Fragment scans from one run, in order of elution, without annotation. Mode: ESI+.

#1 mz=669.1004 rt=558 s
**over 25%** 669.0953
**up to 25%** 99.0782	108.0851	115.0733	117.0888	133.0833	144.0752	175.1287	177.1095	313.1935	393.2028	440.2565	447.2837	495.2652	505.3241	563.3690	567.3279	621.3998	622.4087	625.3660	651.4142	665.4259

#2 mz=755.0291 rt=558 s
**over 25%** 117.0896	175.1303	233.1714	313.1938	331.2037	371.2331	389.2469	447.2871	448.2903	505.3274	563.3702	564.3718	621.4113	679.4511	680.4509	737.4962
**up to 25%** 99.0787	186.1211	445.2714	503.3153	506.3307	738.4921

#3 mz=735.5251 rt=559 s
**over 25%** 732.1357	732.4713	732.8050	733.1404
**up to 25%** 87.0429	99.0784	100.0827	108.0838	115.0747	117.0892	157.1192	175.1315	233.1732	554.5042	732.6648	733.4754	733.8133

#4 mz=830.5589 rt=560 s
**over 25%** 830.5591
**up to 25%** 108.0838	115.0738	117.0904	157.1216	175.1321	233.1718	313.1962	389.2504	419.2588	447.2917	477.2992	491.3170	505.3297	535.3421	563.3768	593.3858	621.4123	651.4253	709.4656	767.5046	825.5446

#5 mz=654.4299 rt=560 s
**over 25%** 654.4263
**up to 25%** 99.0789	103.0362	115.0742	117.0904	133.0859	157.1199	175.1307	177.1107	255.1530	389.2447	393.2036	447.2885	451.2464	476.2903	505.3253	506.3361	563.3683	567.3281	621.4114	625.3665	639.3896

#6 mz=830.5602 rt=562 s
**over 25%** 830.5611
**up to 25%** 99.0790	115.0748	117.0891	157.1226	175.1317	186.1249	331.2104	361.2166	389.2450	419.2547	447.2890	477.2954	491.3116	505.3322	535.3410	621.4147	651.4269	679.4514	709.4635	810.5200	825.5496

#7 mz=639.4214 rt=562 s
**over 25%** 639.4183
**up to 25%** 115.0738	117.0906	133.0838	157.1232	175.1318	233.1762	305.1545	331.2061	349.1807	389.2487	396.2388	407.2195	421.2351	425.2596	445.2781	447.2919	505.3269	523.3041	563.3711	607.3964	621.4149

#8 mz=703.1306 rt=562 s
**over 25%** 703.1261
**up to 25%** 115.0748	117.0895	133.0858	147.0996	157.1232	175.1323	177.1111	303.1784	363.1981	391.2294	417.2578	418.2517	419.2542	421.2352	432.2669	447.2898	463.2864	477.2951	639.3894	651.4227	667.4174

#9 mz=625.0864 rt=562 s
**over 25%** 622.0256	623.0275
**up to 25%** 108.0850	117.0894	393.9686	475.9938	477.9847	537.3257	540.0034	541.0056	558.0131

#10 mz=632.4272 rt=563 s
**over 25%** 115.0750	117.0899	144.0780	175.1327	305.1552	313.1989	331.2098	363.1997	367.2193	389.2520	396.2356	409.2662	421.2380	445.2748	447.2897	448.2975	454.2819	479.2804	505.3349	570.3604	621.4153	629.7393

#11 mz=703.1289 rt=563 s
**over 25%** 703.1259
**up to 25%** 89.0578	99.0783	115.0734	117.0901	133.0853	175.1323	177.1117	233.1717	305.1537	319.1728	349.1812	363.1960	366.2204	389.2440	391.2263	393.2056	421.2355	479.2833	519.3234	653.4186	667.4183

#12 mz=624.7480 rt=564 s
**over 25%** 622.0255
**up to 25%** 477.9898	540.0024	558.0126	623.0285	624.7434

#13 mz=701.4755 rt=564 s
**over 25%** 87.0429	99.0787	115.0739	117.0899	133.0855	157.1227	166.0883	175.1317	177.1111	233.1755	305.1529	360.2106	388.2377	389.2184	395.2386	405.2429	419.2616	477.2953	535.3368	651.4287	653.4035	698.4460

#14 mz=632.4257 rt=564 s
**over 25%** 103.0365	115.0745	117.0904	133.0849	175.1331	177.1096	233.1719	305.1557	313.1950	338.2013	363.1974	375.1917	389.2475	396.2381	419.2537	421.2409	425.2564	447.2894	483.2950	505.3314	537.3184	563.3677

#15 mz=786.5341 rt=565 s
**over 25%** 786.5313
**up to 25%** 99.0780	108.0838	115.0748	117.0898	157.1218	175.1318	186.1221	233.1723	313.1979	331.2062	389.2450	447.2849	448.2888	503.3127	505.3298	563.3715	621.4111	622.4165	679.4485	737.4917	738.4943

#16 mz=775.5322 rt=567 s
**over 25%** 117.0883	157.1195	175.1302	186.1197	233.1705	313.1926	331.2018	389.2434	447.2838	448.2868	505.3244	563.3657	621.4042	679.4436	737.4869
**up to 25%** 115.0726	133.0838	506.3266	561.3464	564.3674	622.4092	680.4498

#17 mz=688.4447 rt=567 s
**over 25%** 688.4417
**up to 25%** 108.0819	115.0725	117.0891	133.0825	157.1207	175.1308	177.1072	360.2062	371.2292	389.2398	433.2661	437.2256	440.2618	447.2837	491.3102	505.3220	563.3618	611.3528	621.3958	625.3660	679.4429

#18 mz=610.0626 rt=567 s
**over 25%** 610.0602
**up to 25%** 89.0573	117.0872	133.0813	157.1185	175.1298	177.1075	233.1692	313.1932	389.2430	391.2215	409.2611	424.2381	438.2797	439.2717	439.7654	447.2812	448.2852	493.2867	505.3233	511.3104	563.3637

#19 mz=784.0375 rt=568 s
**over 25%** 117.0873	157.1173	175.1281	186.1176	233.1679	331.1985	389.2387	447.2801	448.2817	505.3194	506.3221	563.3583	564.3611	621.3983	622.4028	679.4396	737.4816	780.8223	781.1541	781.4902	781.8199	782.1606

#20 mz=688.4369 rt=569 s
**over 25%** 688.4352
**up to 25%** 115.0718	117.0870	133.0827	144.0716	175.1273	233.1681	255.1495	313.1869	382.2135	389.2377	393.1963	437.2243	440.2490	447.2763	505.3166	556.3290	563.3600	567.3179	585.3488	621.3987	683.3939

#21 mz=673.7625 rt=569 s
**over 25%** 673.7592
**up to 25%** 87.0411	99.0771	115.0716	117.0869	133.0807	175.1267	177.1077	233.1693	331.1991	371.2242	375.2208	389.2410	393.1942	407.2119	418.2482	447.2798	505.3129	549.3447	567.3177	621.3920	625.3586

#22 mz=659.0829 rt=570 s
**over 25%** 659.0768
**up to 25%** 108.0803	115.0700	117.0869	133.0806	175.1272	233.1656	331.1947	349.1706	363.1833	389.2328	407.2075	419.2461	424.2562	429.2666	447.2758	475.2779	491.2953	563.3523	581.3269	593.3633	639.3657

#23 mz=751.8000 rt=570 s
**over 25%** 751.7986
**up to 25%** 87.0416	117.0854	133.0798	157.1161	166.0853	188.0950	377.2025	393.1968	407.2080	432.2514	449.2492	477.2826	521.3042	527.3082	551.3167	565.3391	695.4317	711.4231	725.4431	739.4515	741.4416

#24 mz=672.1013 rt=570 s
**over 25%** 99.0760	115.0699	117.0865	133.0816	175.1269	177.1061	313.1845	349.1678	351.2073	371.2234	389.2289	407.2079	418.2395	433.2608	447.2741	491.2949	505.3117	563.3516	581.3282	621.3926	639.3650	668.7460

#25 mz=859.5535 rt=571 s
**over 25%** 859.5526
**up to 25%** 99.0743	115.0693	117.0868	157.1160	172.1003	175.1260	215.1365	361.2045	389.2360	419.2426	447.2737	477.2857	505.3133	535.3255	563.3541	593.3627	621.3942	651.4033	652.4029	709.4389	767.4846

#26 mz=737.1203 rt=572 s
**over 25%** 737.1185
**up to 25%** 89.0554	99.0769	115.0710	117.0854	133.0787	144.0671	157.1162	175.1259	177.1042	233.1638	363.1832	381.2216	421.2195	425.2415	439.2527	446.2606	477.2750	504.2924	520.2964	681.4111	709.4394

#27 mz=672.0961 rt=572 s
**over 25%** 115.0704	117.0855	133.0798	144.0703	175.1234	186.1168	233.1635	313.1838	331.1935	349.1676	389.2318	418.2353	447.2670	476.2745	476.7741	505.3065	523.2798	563.3471	621.3891	639.3600	668.7352	669.0739

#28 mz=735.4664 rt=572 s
**over 25%** 87.0416	99.0751	115.0683	117.0856	133.0798	151.0774	157.1142	173.0907	175.1253	177.1051	233.1646	347.1874	405.2283	411.2241	432.2512	440.2526	451.2321	453.2578	475.2779	497.2957	521.3011	637.3784

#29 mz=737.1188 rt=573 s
**over 25%** 737.1160
**up to 25%** 99.0753	115.0698	117.0848	133.0781	144.0701	157.1142	175.1243	177.1086	232.1128	233.1621	375.2179	389.2260	393.1891	433.2474	437.2120	469.2610	481.2353	505.2959	563.3459	637.3779	665.4113

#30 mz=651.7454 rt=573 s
**over 25%** 99.0750	115.0695	117.0849	133.0774	175.1241	233.1631	305.1425	363.1790	367.2015	389.2314	421.2183	447.2696	454.2580	479.2582	483.2796	503.2887	505.3093	512.2960	537.2949	563.3459	564.3505	621.3893

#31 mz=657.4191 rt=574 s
**over 25%** 87.0388	89.0549	115.0686	117.0845	133.0797	175.1231	233.1618	305.1454	313.1828	331.1918	363.1789	389.2338	447.2705	483.2776	505.3078	537.2981	563.3467	595.3353	621.3828	653.3745	654.0590	654.3884

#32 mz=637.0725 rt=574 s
**over 25%** 115.0690	117.0852	133.0795	175.1239	177.1051	233.1634	313.1824	319.1569	374.2072	377.1960	389.2307	403.2257	432.2459	435.2332	445.2546	447.2720	461.2654	505.3045	551.3148	563.3505	609.3476	621.3835

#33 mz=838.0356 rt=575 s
**over 25%** 838.0355
**up to 25%** 117.0851	175.1238	186.1152	375.2161	389.2319	433.2556	447.2756	491.2978	505.3097	549.3325	563.3471	564.3514	607.3707	621.3851	679.4227	723.4500	724.4543	785.4854	785.8131	786.1412	836.5208

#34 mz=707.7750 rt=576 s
**over 25%** 707.7723
**up to 25%** 87.0402	99.0754	108.0807	115.0703	117.0874	133.0802	157.1148	166.0833	175.1263	177.1067	233.1650	349.1705	389.2331	395.2338	418.2317	433.2573	447.2667	477.2852	505.3097	563.3525	607.3747

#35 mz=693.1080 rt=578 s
**over 25%** 693.1041
**up to 25%** 87.0414	99.0767	115.0720	117.0861	144.0735	175.1272	233.1657	313.1877	347.1926	366.2159	373.2212	377.2036	389.2375	424.2545	447.2739	461.2717	490.2971	505.3106	563.3474	679.4362	691.4305

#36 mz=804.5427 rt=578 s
**over 25%** 115.0717	117.0871	157.1167	175.1283	186.1174	233.1671	313.1875	331.1962	389.2388	447.2791	505.3176	506.3242	563.3570	564.3606	621.3969	622.3993	679.4384	680.4407	737.4763	738.4808	795.5208
**up to 25%** 371.2272

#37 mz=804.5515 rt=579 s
**over 25%** 115.0725	117.0888	157.1172	175.1306	186.1197	233.1696	389.2417	447.2823	505.3227	563.3630	621.4056	679.4463	737.4852	795.5260
**up to 25%** 313.1917	331.2020	371.2310	448.2862	506.3268	561.3461	564.3668	738.4863

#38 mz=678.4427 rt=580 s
**over 25%** 678.4362
**up to 25%** 115.0724	117.0881	133.0826	157.1168	173.0965	175.1299	177.1111	233.1682	255.1507	349.1779	391.2234	407.2148	419.2513	433.2654	447.2812	465.2568	523.2988	563.3615	607.3954	621.4030	623.3799

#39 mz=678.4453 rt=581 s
**over 25%** 678.4414
**up to 25%** 87.0429	89.0580	99.0784	108.0839	115.0743	117.0895	133.0833	157.1204	173.0946	175.1310	233.1742	349.1747	389.2456	447.2859	465.2613	483.2945	491.3140	505.3260	563.3663	621.4080	639.3855

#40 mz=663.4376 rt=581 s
**over 25%** 663.4327
**up to 25%** 99.0783	108.0831	115.0742	117.0895	133.0835	157.1190	175.1298	347.1964	361.2164	363.1906	389.2449	391.2261	419.2565	433.2701	435.2470	446.2799	447.2846	537.3175	563.3605	579.3644	593.3831

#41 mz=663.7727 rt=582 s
**over 25%** 663.7675
**up to 25%** 99.0790	115.0734	117.0891	133.0847	157.1215	175.1304	361.2135	375.2293	377.2095	389.2460	403.2446	421.2376	435.2480	447.2883	461.2847	479.2777	505.3282	537.3179	548.3441	595.3600	621.4086

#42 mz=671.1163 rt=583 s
**over 25%** 117.0900	157.1190	175.1303	233.1716	305.1549	313.1940	363.1945	367.7156	389.2438	396.2354	409.7605	421.2334	425.2579	447.2860	454.2748	454.7745	483.2969	483.7992	505.3282	541.3387	595.3596	621.4124

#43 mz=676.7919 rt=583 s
**over 25%** 108.0834	115.0741	117.0893	175.1309	186.1229	233.1727	305.1514	313.1934	331.2036	389.2457	396.2398	421.2347	425.2532	447.2849	454.2794	479.2756	505.3282	563.3672	621.4102	653.4005	673.4337	673.7670

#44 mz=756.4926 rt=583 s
**over 25%** 756.4908
**up to 25%** 89.0595	99.0795	115.0741	117.0887	133.0870	144.0754	157.1211	175.1297	177.1097	188.1060	195.1153	447.2802	463.2754	483.2908	491.3073	505.3229	593.3820	607.3959	621.4106	658.9193	709.4554

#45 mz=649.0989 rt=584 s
**over 25%** 649.0908
**up to 25%** 87.0418	99.0782	108.0829	115.0746	117.0893	157.1216	175.1310	233.1711	331.2030	361.2126	377.2084	389.2464	405.2403	419.2584	435.2480	447.2864	491.3101	493.2907	563.3682	609.3755	621.4075

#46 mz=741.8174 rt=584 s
**over 25%** 741.8143
**up to 25%** 99.0782	108.0821	115.0748	117.0895	133.0840	175.1317	177.1108	233.1740	366.2219	405.2383	419.2603	432.2634	433.2719	468.2841	476.2885	477.3015	519.3198	535.3289	539.2951	563.3692	579.3593

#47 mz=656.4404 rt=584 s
**over 25%** 115.0721	117.0886	133.0835	175.1316	197.1130	233.1713	319.1666	331.2056	377.2085	389.2433	403.2445	403.7422	409.2595	432.2638	435.2524	438.2813	447.2865	461.2847	490.3021	505.3271	563.3664	609.3719

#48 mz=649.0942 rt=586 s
**over 25%** 649.0887
**up to 25%** 87.0418	99.0786	108.0835	115.0728	117.0889	133.0840	157.1204	175.1295	233.1701	313.1938	319.1677	377.2080	389.2429	391.2242	405.2366	410.2499	447.2866	449.2639	505.3233	563.3674	621.4060

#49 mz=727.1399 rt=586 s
**over 25%** 727.1376
**up to 25%** 87.0420	99.0795	108.0839	115.0739	117.0885	133.0832	175.1289	177.1084	233.1716	361.2173	381.2324	405.2351	407.2164	433.2668	439.2667	447.2779	475.2964	482.2995	505.3216	651.4166	711.4359

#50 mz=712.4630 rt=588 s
**over 25%** 712.4600
**up to 25%** 87.0420	99.0781	108.0819	115.0736	117.0883	133.0834	157.1179	175.1292	233.1705	361.2072	374.2198	381.2290	393.2019	419.2547	447.2765	449.2634	453.2798	505.3256	563.3590	595.3539	709.4515

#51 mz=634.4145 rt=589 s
**over 25%** 634.4111
**up to 25%** 87.0419	115.0731	117.0887	157.1197	175.1309	313.1897	347.1994	371.2317	380.2343	388.2351	389.2438	405.2382	417.2567	438.2780	447.2845	504.3123	505.3216	563.3615	621.4023	622.4090	623.3873

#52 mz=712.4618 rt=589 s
**over 25%** 712.4588
**up to 25%** 99.0776	108.0826	115.0723	117.0883	133.0828	175.1310	177.1092	186.1196	233.1705	349.1757	389.2323	418.2390	438.2753	447.2816	505.3174	509.2827	563.3593	567.3171	621.3997	679.4450	697.4178

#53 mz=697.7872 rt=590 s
**over 25%** 697.7838
**up to 25%** 87.0429	99.0778	108.0830	115.0730	117.0884	133.0831	157.1187	175.1291	177.1085	233.1692	349.1761	391.2190	395.2438	405.2393	419.2523	447.2834	477.2910	482.2981	505.3241	563.3630	653.3896

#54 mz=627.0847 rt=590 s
**over 25%** 117.0880	133.0831	175.1285	313.1920	331.2007	347.1958	351.2177	359.2115	388.2346	389.2418	405.2375	409.2554	438.2778	446.2763	447.2822	463.2786	467.2967	475.2955	505.3200	533.3320	563.3655	624.0222

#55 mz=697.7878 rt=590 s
**over 25%** 697.7836
**up to 25%** 99.0773	108.0828	115.0734	117.0887	133.0826	157.1203	175.1310	233.1707	389.2420	424.2600	433.2661	438.2704	447.2823	491.3037	505.3267	512.3064	563.3630	607.3841	621.4023	653.3941	665.4251

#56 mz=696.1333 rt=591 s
**over 25%** 108.0834	115.0730	117.0879	133.0821	157.1182	175.1298	177.1092	233.1683	331.2017	349.1744	367.2122	377.2061	389.2405	433.2668	447.2809	454.7726	505.3213	537.3149	563.3633	621.4004	653.3944	693.1120

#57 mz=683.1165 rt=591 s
**over 25%** 683.1094
**up to 25%** 87.0418	108.0824	115.0723	117.0879	133.0844	157.1198	175.1298	177.1071	179.1146	186.1217	333.1817	375.2257	377.2036	447.2795	463.2755	505.3217	535.3361	579.3556	609.3669	621.4082	679.4463

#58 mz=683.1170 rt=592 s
**over 25%** 683.1125
**up to 25%** 108.0841	115.0738	117.0886	133.0839	175.1312	233.1737	305.1493	363.1916	375.2263	389.2437	391.2197	405.2391	421.2335	435.2459	447.2837	477.2955	493.2977	505.3255	563.3665	621.4077	679.4453

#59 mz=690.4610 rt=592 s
**over 25%** 115.0735	117.0890	133.0827	157.1189	175.1306	177.1116	233.1723	305.1512	313.1921	363.1940	367.2127	375.2298	389.2425	396.2328	425.2555	438.2821	447.2874	454.2768	483.7953	505.3267	512.3156	563.3644

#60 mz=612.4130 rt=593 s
**over 25%** 115.0732	117.0888	147.0997	175.1303	331.2019	361.2175	371.2343	380.2344	389.2437	395.7457	409.2603	419.2563	424.2647	438.2772	447.2856	453.2823	477.2946	503.3094	505.3276	535.3381	563.3655	593.3755

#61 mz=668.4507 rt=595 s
**over 25%** 668.4449
**up to 25%** 99.0797	108.0849	115.0756	117.0901	157.1224	175.1306	233.1741	319.1691	331.2075	377.2123	389.2497	391.2265	429.2768	435.2567	447.2907	497.3186	505.3323	551.3350	563.3724	621.4130	623.3983

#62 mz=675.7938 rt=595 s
**over 25%** 115.0743	117.0901	151.0832	175.1332	186.1235	345.2034	374.2252	377.2112	389.2478	403.2444	409.2638	432.2658	432.7722	447.2904	461.2891	467.3052	490.8127	505.3363	519.3311	563.3718	609.3777	621.4106

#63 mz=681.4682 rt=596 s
**over 25%** 115.0747	117.0902	133.0855	157.1211	175.1327	313.1953	371.2393	377.2123	389.2493	403.2465	429.2816	438.2874	447.2912	461.2869	490.3091	493.2935	505.3333	563.3760	621.4159	678.1129	678.7821	679.4562

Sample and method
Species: Mus musculus
Mass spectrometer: maXis
Material: feces
Treatment: drinking water only (control)
Treatment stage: Treatment
Method: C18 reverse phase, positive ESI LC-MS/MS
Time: day of treatment: d5
Keywords: Metabolomics
